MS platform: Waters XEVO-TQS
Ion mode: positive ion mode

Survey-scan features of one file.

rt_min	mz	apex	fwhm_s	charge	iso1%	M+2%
7.08	225.886	2.7e6	7	-	-	-
7.08	175.578	2.6e6	10	-	-	-
7.08	300.900	2.4e6	17	-	-	-
7.08	218.333	2.3e6	8	-	-	-
7.08	139.735	2.3e6	13	-	-	-
7.10	256.865	3.9e6	7	-	-	-
7.10	138.519	3.8e6	172	-	-	-
7.10	130.070	3.5e6	4	-	-	-
7.10	149.464	3.1e6	10	-	-	-
7.10	228.830	3.1e6	18	-	-	-
7.10	229.022	2.5e6	11	-	-	-
7.10	191.451	2.3e6	9	-	-	-
7.12	164.313	3.8e6	41	-	-	-
7.12	176.026	3.0e6	8	-	-	-
7.12	239.071	2.6e6	10	-	-	-
7.12	102.932	2.6e6	8	-	-	-
7.12	288.995	2.6e6	5	-	-	-
7.13	192.027	3.8e6	27	-	-	-
7.13	442.095	3.7e6	5	-	-	-
7.13	288.739	3.2e6	13	-	-	-
7.13	122.006	3.0e6	36	-	-	-
7.13	138.007	2.7e6	12	-	-	-
7.13	238.943	2.4e6	6	-	-	-
7.13	442.159	2.3e6	7	-	-	-
7.13	176.410	2.1e6	8	-	-	-
7.15	206.685	2.9e6	9	-	-	-
7.15	121.942	2.9e6	44	-	-	-
7.15	189.531	2.8e6	28	-	-	-
7.15	132.631	2.7e6	9	-	-	-
7.17	206.877	3.3e6	17	-	-	-
7.17	189.723	3.1e6	12	-	-	-
7.17	288.675	2.8e6	9	-	-	-
7.17	129.750	2.8e6	25	-	-	-
7.17	238.751	2.7e6	9	-	-	-
7.17	102.676	2.7e6	8	-	-	-
7.18	161.817	2.4e6	16	-	-	-
7.20	132.759	3.8e6	24	-	-	-
7.20	195.036	3.6e6	29	-	-	-
7.20	191.771	3.4e6	13	-	-	-
7.22	61.265	3.9e6	59	-	-	-
7.22	175.322	3.4e6	15	-	-	-
7.22	191.387	3.0e6	50	-	-	-
7.22	222.494	2.8e6	6	-	-	-
7.24	190.171	3.5e6	22	-	-	-
7.24	191.707	2.9e6	21	-	-	-
7.24	174.234	2.9e6	12	-	-	-
7.24	130.134	2.8e6	9	-	-	-
7.24	142.999	2.5e6	14	-	-	-
7.25	134.679	3.3e6	16	-	-	-
7.25	279.394	3.1e6	5	-	-	-
7.25	173.594	3.1e6	20	-	-	-
7.25	189.595	2.8e6	10	-	-	-
7.27	134.807	2.9e6	8	-	-	-
7.29	172.570	3.3e6	8	-	-	-
7.29	256.545	2.9e6	7	-	-	-
7.30	222.622	3.9e6	10	-	-	-
7.30	173.338	3.8e6	7	-	-	-
7.30	181.275	2.6e6	27	-	-	-
7.32	177.306	3.6e6	49	-	-	-
7.32	405.548	3.5e6	13	-	-	-
7.32	288.995	3.2e6	5	-	-	-
7.32	132.695	3.1e6	6	-	-	-
7.32	127.766	2.2e6	14	-	-	-
7.34	195.100	3.5e6	6	-	-	-
7.34	387.563	3.4e6	8	-	-	-
7.34	121.942	3.2e6	7	-	-	-
7.34	173.274	2.8e6	9	-	-	-
7.35	132.951	3.6e6	27	-	-	-
7.37	163.417	3.7e6	14	-	-	-
7.37	288.931	3.4e6	6	-	-	-
7.37	191.835	3.2e6	6	-	-	-
7.37	288.803	3.1e6	11	-	-	-
7.39	129.942	3.9e6	27	-	-	-
7.39	251.104	3.9e6	10	-	-	-
7.40	250.400	3.8e6	10	-	-	-
7.40	98.324	3.7e6	20	-	-	-
7.40	331.174	3.7e6	9	-	-	-
7.40	180.378	3.5e6	32	-	-	-
7.40	252.960	3.4e6	7	-	-	-
7.40	149.528	3.3e6	8	-	-	-
7.40	161.305	3.0e6	6	-	-	-
7.40	300.708	2.9e6	17	-	-	-
7.40	252.704	2.7e6	6	-	-	-
7.40	121.878	2.5e6	8	-	-	-
7.42	217.309	3.3e6	9	-	-	-
7.42	253.088	2.8e6	8	-	-	-
7.44	329.318	3.7e6	10	-	-	-
7.44	300.836	3.6e6	12	-	-	-
7.44	60.433	3.4e6	14	-	-	-
7.44	330.278	3.2e6	5	-	-	-
7.44	252.576	2.8e6	5	-	-	-
7.45	147.352	3.8e6	91	-	-	-
7.45	191.643	3.7e6	12	-	-	-
7.45	133.015	2.9e6	7	-	-	-
7.47	195.164	3.8e6	10	-	-	-
7.47	327.398	3.3e6	5	-	-	-
7.47	223.198	3.2e6	9	-	-	-
7.47	102.868	3.2e6	6	-	-	-
7.47	301.028	3.2e6	19	-	-	-
7.49	300.964	3.6e6	30	-	-	-
7.49	138.519	3.6e6	12	-	-	-
7.49	192.155	3.5e6	22	-	-	-
7.49	227.294	3.4e6	10	-	-	-
7.49	191.963	3.4e6	21	-	-	-
7.49	192.091	3.2e6	39	-	-	-
7.49	288.675	3.2e6	12	-	-	-
7.50	222.814	3.6e6	8	-	-	-
7.50	288.867	3.5e6	45	-	-	-
7.50	227.230	3.2e6	19	-	-	-
7.52	102.740	2.9e6	8	-	-	-
7.54	194.652	2.9e6	9	-	-	-
7.54	208.733	2.8e6	6	-	-	-
7.55	172.954	3.8e6	32	-	-	-
7.57	220.766	3.9e6	6	-	-	-
7.57	220.638	3.9e6	5	-	-	-
7.57	220.830	3.6e6	7	-	-	-
7.59	130.006	3.1e6	10	-	-	-
7.59	60.497	3.1e6	23	-	-	-
7.59	194.716	2.9e6	11	-	-	-
7.60	221.150	3.7e6	9	-	-	-
7.62	195.036	3.7e6	14	-	-	-
7.62	288.675	3.5e6	6	-	-	-
7.64	195.100	3.8e6	9	-	-	-
7.64	194.844	3.8e6	6	-	-	-
7.64	387.819	3.7e6	8	-	-	-
7.64	221.214	3.4e6	6	-	-	-
7.64	191.771	3.2e6	15	-	-	-
7.64	256.481	2.9e6	9	-	-	-
7.65	173.466	3.6e6	16	-	-	-
7.65	256.545	3.4e6	11	-	-	-
7.65	192.027	3.2e6	7	-	-	-
7.65	257.121	2.7e6	6	-	-	-
7.67	256.673	3.9e6	43	-	-	-
7.67	173.018	3.8e6	31	-	-	-
7.67	288.739	3.5e6	8	-	-	-
7.67	256.609	3.4e6	15	-	-	-
7.67	300.644	3.1e6	11	-	-	-
7.69	172.890	3.6e6	27	-	-	-
7.69	257.057	3.3e6	13	-	-	-
7.69	172.698	3.0e6	12	-	-	-
7.70	149.336	3.8e6	9	-	-	-
7.70	102.932	3.1e6	8	-	-	-
7.70	150.296	3.0e6	7	-	-	-
7.72	157.337	3.5e6	22	-	-	-
7.72	173.146	3.1e6	8	-	-	-
7.74	190.043	3.7e6	14	-	-	-
7.74	228.766	3.2e6	7	-	-	-
7.74	209.117	2.8e6	10	-	-	-
7.74	143.063	2.4e6	11	-	-	-
7.75	173.914	3.8e6	14	-	-	-
7.79	138.455	3.1e6	12	-	-	-
7.79	189.979	3.1e6	23	-	-	-
7.79	137.879	2.8e6	8	-	-	-
7.80	207.005	3.2e6	12	-	-	-
7.80	191.835	3.1e6	23	-	-	-
7.82	272.930	3.6e6	8	-	-	-
7.82	194.908	3.5e6	9	-	-	-
7.82	250.848	3.5e6	8	-	-	-
7.82	133.079	3.2e6	14	-	-	-
7.82	246.624	2.9e6	7	-	-	-
7.84	246.816	3.6e6	13	-	-	-
7.84	129.942	3.5e6	18	-	-	-
7.84	247.200	3.2e6	7	-	-	-
7.85	129.878	3.5e6	15	-	-	-
7.85	130.198	3.0e6	6	-	-	-
7.85	190.171	2.8e6	5	-	-	-
7.87	189.851	3.8e6	13	-	-	-
7.87	150.296	3.6e6	8	-	-	-
7.87	238.623	3.4e6	6	-	-	-
7.87	272.866	3.1e6	9	-	-	-
7.89	288.611	3.8e6	21	-	-	-
7.89	191.963	3.4e6	12	-	-	-
7.89	191.643	2.7e6	8	-	-	-
7.90	120.470	3.2e6	10	-	-	-
7.90	272.610	2.9e6	6	-	-	-
7.92	139.223	3.2e6	14	-	-	-
7.95	132.823	3.6e6	8	-	-	-
7.95	189.595	3.4e6	13	-	-	-
7.95	130.006	3.4e6	12	-	-	-
7.95	287.651	3.3e6	10	-	-	-
7.95	225.054	3.1e6	9	-	-	-
7.97	288.995	3.7e6	37	-	-	-
7.97	191.771	3.5e6	10	-	-	-
7.97	238.751	3.5e6	5	-	-	-
7.97	222.366	3.3e6	6	-	-	-
7.97	288.803	3.3e6	8	-	-	-
7.97	313.189	3.2e6	6	-	-	-
7.99	227.998	3.9e6	18	-	-	-
7.99	192.091	3.0e6	10	-	-	-
8.00	173.530	3.5e6	9	-	-	-
8.02	241.247	3.6e6	9	-	-	-
8.02	312.741	3.5e6	4	-	-	-
8.02	223.326	3.2e6	11	-	-	-
8.04	195.036	3.7e6	12	-	-	-
8.04	228.254	3.6e6	9	-	-	-
8.04	227.742	3.6e6	18	-	-	-
8.04	224.798	3.4e6	5	-	-	-
8.04	102.996	3.2e6	10	-	-	-
8.04	228.510	3.0e6	7	-	-	-
8.04	217.181	2.9e6	18	-	-	-
8.05	189.467	3.5e6	13	-	-	-
8.05	194.716	3.4e6	25	-	-	-
8.05	175.642	3.0e6	6	-	-	-
8.07	173.466	3.7e6	20	-	-	-
8.07	327.014	3.5e6	19	-	-	-
8.07	297.188	3.4e6	19	-	-	-
8.07	257.057	3.4e6	18	-	-	-
8.07	172.634	3.1e6	12	-	-	-
8.07	122.070	2.8e6	8	-	-	-
8.09	173.594	3.5e6	11	-	-	-
8.09	326.950	3.5e6	21	-	-	-
8.09	164.377	3.0e6	7	-	-	-
8.10	256.737	3.5e6	34	-	-	-
8.10	176.474	3.0e6	8	-	-	-
8.10	102.868	2.8e6	8	-	-	-
8.12	150.296	3.6e6	40	-	-	-
8.12	227.614	3.3e6	10	-	-	-
8.14	256.481	3.2e6	62	-	-	-
8.14	326.758	3.2e6	22	-	-	-
8.14	137.879	3.1e6	6	-	-	-
8.14	228.894	2.7e6	6	-	-	-
8.15	121.238	3.8e6	87	-	-	-
8.15	138.391	3.5e6	6	-	-	-
8.15	129.942	3.2e6	11	-	-	-
8.17	191.387	3.7e6	10	-	-	-
8.17	129.686	3.2e6	8	-	-	-
8.19	288.611	3.9e6	14	-	-	-
8.19	227.294	3.9e6	26	-	-	-
8.19	326.630	3.9e6	19	-	-	-
8.19	177.242	3.7e6	31	-	-	-
8.19	194.780	3.5e6	10	-	-	-
8.19	300.836	3.3e6	7	-	-	-
8.19	288.803	3.1e6	44	-	-	-
8.20	133.015	3.7e6	15	-	-	-
8.20	288.675	3.6e6	33	-	-	-
8.20	288.227	3.6e6	20	-	-	-
8.20	313.189	3.6e6	17	-	-	-
8.20	227.934	3.6e6	6	-	-	-
8.20	142.935	3.3e6	13	-	-	-
8.20	173.658	3.0e6	10	-	-	-
8.20	334.695	2.7e6	10	-	-	-
8.22	313.253	3.5e6	11	-	-	-
8.22	130.070	3.2e6	22	-	-	-
8.22	161.305	3.2e6	25	-	-	-
8.22	132.951	3.2e6	12	-	-	-
8.22	102.804	3.1e6	29	-	-	-
8.22	313.317	2.7e6	8	-	-	-
8.22	229.022	2.6e6	7	-	-	-
8.24	195.164	3.5e6	30	-	-	-
8.24	90.515	3.0e6	9	-	-	-
8.25	191.451	3.9e6	9	-	-	-
8.25	173.210	3.7e6	13	-	-	-
8.25	334.951	3.6e6	9	-	-	-
8.25	287.971	3.6e6	12	-	-	-
8.27	163.417	3.9e6	82	-	-	-
8.27	326.694	3.5e6	19	-	-	-
8.27	142.999	3.2e6	15	-	-	-
8.29	191.643	3.8e6	30	-	-	-
8.29	173.338	3.2e6	17	-	-	-
8.29	192.923	2.5e6	6	-	-	-
8.29	195.292	2.4e6	4	-	-	-
8.32	90.707	3.8e6	25	-	-	-
8.32	312.549	3.8e6	30	-	-	-
8.32	142.743	3.1e6	18	-	-	-
8.32	122.006	2.9e6	8	-	-	-
8.32	175.962	2.8e6	9	-	-	-
8.32	189.595	2.8e6	18	-	-	-
8.32	272.418	2.7e6	14	-	-	-
8.34	148.312	3.9e6	45	-	-	-
8.34	191.963	3.6e6	5	-	-	-
8.34	172.698	3.5e6	38	-	-	-
8.34	207.133	3.1e6	6	-	-	-
8.34	121.622	3.0e6	7	-	-	-
8.34	272.802	2.8e6	9	-	-	-
8.34	147.928	2.4e6	12	-	-	-
8.35	312.613	3.8e6	7	-	-	-
8.35	194.716	3.7e6	6	-	-	-
8.35	256.865	3.6e6	58	-	-	-
8.35	121.878	2.7e6	24	-	-	-
8.37	147.416	3.8e6	4	-	-	-
8.37	190.043	3.6e6	78	-	-	-
8.37	228.702	3.4e6	9	-	-	-
8.37	194.588	3.1e6	11	-	-	-
8.37	120.278	2.5e6	4	-	-	-
8.39	327.014	3.6e6	9	-	-	-
8.39	130.006	3.3e6	6	-	-	-
8.39	173.082	3.2e6	78	-	-	-
8.39	289.123	3.2e6	12	-	-	-
8.39	173.018	2.9e6	61	-	-	-
8.39	148.120	2.4e6	7	-	-	-
8.40	189.787	3.7e6	53	-	-	-
8.40	173.402	3.7e6	19	-	-	-
8.40	75.346	3.6e6	6	-	-	-
8.40	217.117	3.3e6	14	-	-	-
8.40	61.265	3.1e6	21	-	-	-
8.40	129.622	3.0e6	30	-	-	-
8.40	121.750	3.0e6	20	-	-	-
8.40	124.886	3.0e6	7	-	-	-
8.40	147.544	2.8e6	10	-	-	-
8.40	125.078	2.6e6	9	-	-	-
8.42	256.609	3.8e6	55	-	-	-
8.42	192.155	3.5e6	22	-	-	-
8.42	130.134	3.5e6	9	-	-	-
8.42	313.253	3.2e6	7	-	-	-
8.42	288.099	2.9e6	9	-	-	-
8.42	139.991	2.7e6	15	-	-	-
8.42	137.879	2.5e6	9	-	-	-
8.44	190.235	3.1e6	8	-	-	-
8.44	191.387	3.0e6	10	-	-	-
8.44	122.006	2.9e6	11	-	-	-
8.44	175.898	2.9e6	7	-	-	-
8.44	272.866	2.3e6	7	-	-	-
8.45	256.993	3.8e6	11	-	-	-
8.45	272.994	3.5e6	11	-	-	-
8.45	121.686	2.4e6	5	-	-	-
8.47	194.972	2.8e6	48	-	-	-
8.47	131.799	2.4e6	7	-	-	-
8.47	228.830	2.2e6	16	-	-	-
8.49	142.871	3.1e6	9	-	-	-
8.49	227.358	3.0e6	13	-	-	-
8.49	388.203	2.7e6	7	-	-	-
8.49	175.642	2.6e6	7	-	-	-
8.50	181.275	3.6e6	26	-	-	-
8.50	222.750	3.2e6	10	-	-	-
8.50	139.351	3.1e6	11	-	-	-
8.50	102.740	3.0e6	14	-	-	-
8.50	140.055	2.7e6	12	-	-	-
8.50	102.676	2.7e6	11	-	-	-
8.50	257.057	2.6e6	6	-	-	-
8.52	175.834	3.4e6	6	-	-	-
8.52	288.547	3.2e6	16	-	-	-
8.52	226.654	3.2e6	13	-	-	-
8.52	189.531	2.9e6	12	-	-	-
8.52	279.394	2.6e6	6	-	-	-
8.54	175.770	3.7e6	9	-	-	-
8.54	122.134	3.5e6	69	-	-	-
8.54	176.090	3.2e6	12	-	-	-
8.54	218.333	2.9e6	8	-	-	-
8.54	139.287	2.8e6	10	-	-	-
8.54	119.510	2.7e6	15	-	-	-
8.54	272.802	2.4e6	11	-	-	-
8.54	88.915	2.1e6	12	-	-	-
8.56	91.155	3.0e6	5	-	-	-
8.56	191.451	2.9e6	6	-	-	-
8.56	164.377	2.5e6	14	-	-	-
8.56	147.736	2.4e6	10	-	-	-
8.56	131.863	2.1e6	6	-	-	-
8.56	142.935	2.0e6	12	-	-	-
8.57	86.995	2.7e6	10	-	-	-
8.57	207.069	2.7e6	17	-	-	-
8.57	273.058	2.6e6	7	-	-	-
8.57	134.423	2.4e6	9	-	-	-
8.57	272.610	2.4e6	9	-	-	-
8.59	88.979	3.2e6	62	-	-	-
8.59	159.321	3.1e6	48	-	-	-
8.59	227.230	3.0e6	63	-	-	-
8.59	139.927	3.0e6	8	-	-	-
8.59	191.579	2.6e6	7	-	-	-
8.61	227.038	3.6e6	51	-	-	-
8.61	139.863	3.2e6	40	-	-	-
8.61	88.595	2.2e6	11	-	-	-
8.62	216.605	3.1e6	61	-	-	-
8.62	192.155	2.8e6	7	-	-	-
8.62	124.822	2.6e6	16	-	-	-
8.64	102.612	3.0e6	17	-	-	-
8.64	130.006	3.0e6	21	-	-	-
8.64	300.964	2.7e6	9	-	-	-
8.64	129.814	2.5e6	18	-	-	-
8.64	132.823	2.5e6	21	-	-	-
8.64	164.825	2.4e6	9	-	-	-
8.64	288.355	2.1e6	8	-	-	-
8.64	161.881	1.9e6	8	-	-	-
8.66	189.659	3.9e6	29	-	-	-
8.66	173.146	3.1e6	57	-	-	-
8.66	206.877	3.0e6	31	-	-	-
8.66	122.070	2.8e6	12	-	-	-
8.67	129.750	3.6e6	15	-	-	-
8.67	102.868	3.2e6	27	-	-	-
8.67	137.943	3.0e6	60	-	-	-
8.67	283.171	2.4e6	16	-	-	-
8.67	228.894	2.4e6	8	-	-	-
8.67	147.800	2.2e6	11	-	-	-
8.69	175.770	3.4e6	14	-	-	-
8.69	161.305	3.4e6	23	-	-	-
8.69	288.483	3.1e6	17	-	-	-
8.69	194.844	2.8e6	20	-	-	-
8.69	89.043	2.7e6	10	-	-	-
8.69	222.878	2.3e6	13	-	-	-
8.69	272.930	2.2e6	6	-	-	-
8.69	262.817	2.1e6	9	-	-	-
8.71	195.036	3.6e6	47	-	-	-
8.71	134.551	2.8e6	25	-	-	-
8.71	142.615	2.4e6	8	-	-	-
8.71	122.262	2.4e6	6	-	-	-
8.71	207.197	2.4e6	12	-	-	-
8.71	139.607	2.4e6	11	-	-	-
8.71	132.439	2.2e6	6	-	-	-
8.72	129.878	3.5e6	39	-	-	-
8.72	226.590	3.3e6	41	-	-	-
8.72	176.026	2.8e6	31	-	-	-
